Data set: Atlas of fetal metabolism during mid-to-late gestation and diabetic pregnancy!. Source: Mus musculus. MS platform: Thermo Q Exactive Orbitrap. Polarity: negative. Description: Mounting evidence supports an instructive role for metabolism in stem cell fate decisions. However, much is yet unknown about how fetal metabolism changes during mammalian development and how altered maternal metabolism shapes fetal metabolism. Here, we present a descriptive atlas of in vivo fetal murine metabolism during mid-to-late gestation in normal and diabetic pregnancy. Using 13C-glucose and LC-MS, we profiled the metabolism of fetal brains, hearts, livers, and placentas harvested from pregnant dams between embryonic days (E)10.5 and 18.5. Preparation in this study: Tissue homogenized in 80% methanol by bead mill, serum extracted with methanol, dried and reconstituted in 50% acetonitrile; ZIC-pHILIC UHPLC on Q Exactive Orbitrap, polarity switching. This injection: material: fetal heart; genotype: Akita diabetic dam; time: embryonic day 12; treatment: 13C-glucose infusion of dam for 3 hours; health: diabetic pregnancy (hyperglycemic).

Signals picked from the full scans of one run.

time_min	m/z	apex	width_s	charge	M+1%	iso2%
0.77	94.9791	3.0e5	17	-	-	-
1.11	100.9841	3.5e5	33	-	-	-
1.34	182.9628	1.1e7	1193	-	-	-
1.38	885.5469	3.0e6	17	1	49	18
1.38	883.5313	1.3e6	15	1	54	-
1.38	857.5158	5.5e5	17	1	58	-
1.38	747.5157	5.3e5	26	-	-	-
1.38	834.5263	4.4e5	20	1	57	-
1.43	681.2940	7.3e5	14	1	44	-
1.43	748.5228	4.4e5	20	-	-	-
1.43	762.5061	3.9e5	19	1	65	-
1.43	746.5104	3.7e5	28	-	-	-
1.43	764.5180	3.6e5	19	-	-	-
1.43	788.5200	3.5e5	11	-	-	-
1.43	738.5050	2.9e5	19	-	-	-
1.43	564.3418	2.7e5	22	-	-	-
1.43	326.1463	2.5e5	22	-	-	-
1.48	485.2806	1.3e8	19	1	31	5
1.48	547.2808	3.6e7	19	1	33	7
1.48	325.1831	3.2e7	19	1	20	5
1.48	339.1986	2.1e7	22	1	20	4
1.48	697.2890	8.2e6	19	1	39	10
1.48	653.2991	2.1e6	22	1	31	9
1.48	313.0775	1.9e6	22	1	21	14
1.48	283.3163	1.8e6	17	1	18	-
1.48	311.2944	1.2e6	25	1	18	-
1.48	842.5526	1.2e6	28	1	52	-
1.48	820.5682	1.1e6	36	1	45	-
1.48	483.2739	8.2e5	25	1	20	-
1.48	844.5658	6.9e5	36	-	-	-
1.48	866.5522	6.7e5	31	1	40	-
1.48	470.2555	5.5e5	19	-	-	-
1.48	240.0579	5.1e5	22	-	-	-
1.48	868.5670	5.1e5	28	-	-	-
1.48	297.2790	5.0e5	17	-	-	-
1.48	283.2957	5.0e5	19	-	-	-
1.48	869.5712	4.7e5	28	-	-	-
1.48	846.5821	4.5e5	33	1	62	-
1.48	323.1677	3.9e5	19	-	-	-
1.48	447.0626	3.7e5	22	-	-	-
1.48	722.5102	3.6e5	25	-	-	-
1.48	77.4778	3.5e5	17	-	-	-
1.48	473.2803	3.1e5	22	-	-	-
1.48	840.5369	3.1e5	25	-	-	-
1.48	121.3209	3.1e5	19	-	-	-
1.48	353.2141	2.9e5	22	-	-	-
1.48	637.3042	2.9e5	11	-	-	-
1.48	892.5666	2.6e5	28	-	-	-
1.52	255.2320	3.9e8	19	1	18	1
1.52	283.2633	2.6e8	25	1	20	2
1.52	265.1470	4.9e7	19	1	12	4
1.52	311.1676	3.2e7	19	1	18	5
1.52	293.1783	1.3e7	19	1	13	4
1.52	297.1518	1.2e7	19	1	17	4
1.52	447.1327	1.1e7	19	1	22	-
1.52	281.2479	9.6e6	22	1	22	-
1.52	357.2998	5.3e6	28	1	25	-
1.52	297.2424	4.5e6	19	1	20	6
1.52	269.2479	3.5e6	22	1	18	-
1.52	279.2322	2.1e6	19	1	21	-
1.52	384.3107	2.0e6	28	1	27	-
1.52	253.2166	2.0e6	22	1	18	41
1.52	818.5527	1.6e6	33	1	41	-
1.52	401.2893	1.4e6	25	1	23	-
1.52	329.2685	1.4e6	25	1	26	-
1.52	792.5373	1.4e6	25	1	39	-
1.52	421.2249	1.3e6	25	1	19	-
1.52	309.1733	1.2e6	19	-	-	-
1.52	303.1985	9.9e5	19	-	-	-
1.52	326.2689	9.4e5	28	1	22	-
1.52	275.1677	9.2e5	19	-	-	-
1.52	353.1991	8.3e5	19	1	26	-
1.52	337.2043	8.1e5	22	-	-	-
1.52	327.2316	7.6e5	22	1	31	-
1.52	321.2094	7.5e5	22	-	-	-
1.52	613.5391	6.5e5	17	-	-	-
1.52	336.3260	6.4e5	19	-	-	-
1.52	794.5508	6.0e5	36	1	50	-
1.52	303.2322	6.0e5	19	-	-	-
1.52	870.5825	5.9e5	30	1	46	-
1.52	70.8158	5.7e5	25	-	-	-
1.52	381.2302	5.3e5	25	-	-	-
1.52	135.0431	4.7e5	8	-	-	-
1.52	279.1622	4.7e5	19	-	-	-
1.52	335.1855	4.5e5	30	-	-	-
1.52	585.5079	4.4e5	14	-	-	-
1.52	270.2067	4.4e5	11	-	-	-
1.52	241.0555	4.2e5	14	-	-	-
1.52	309.1523	4.2e5	17	-	-	-
1.52	183.0098	4.1e5	19	-	-	-
1.52	373.0439	3.9e5	28	-	-	-
1.52	539.5021	3.9e5	11	-	-	-
1.52	401.3253	3.9e5	22	-	-	-
1.52	511.4713	3.8e5	11	-	-	-
1.52	431.3361	3.7e5	22	-	-	-
1.52	337.1829	3.3e5	25	-	-	-
1.52	284.2114	3.1e5	19	-	-	-
1.52	469.2477	2.9e5	17	-	-	-
1.52	441.2509	2.5e5	19	-	-	-
1.57	227.2006	1.6e8	19	1	15	1
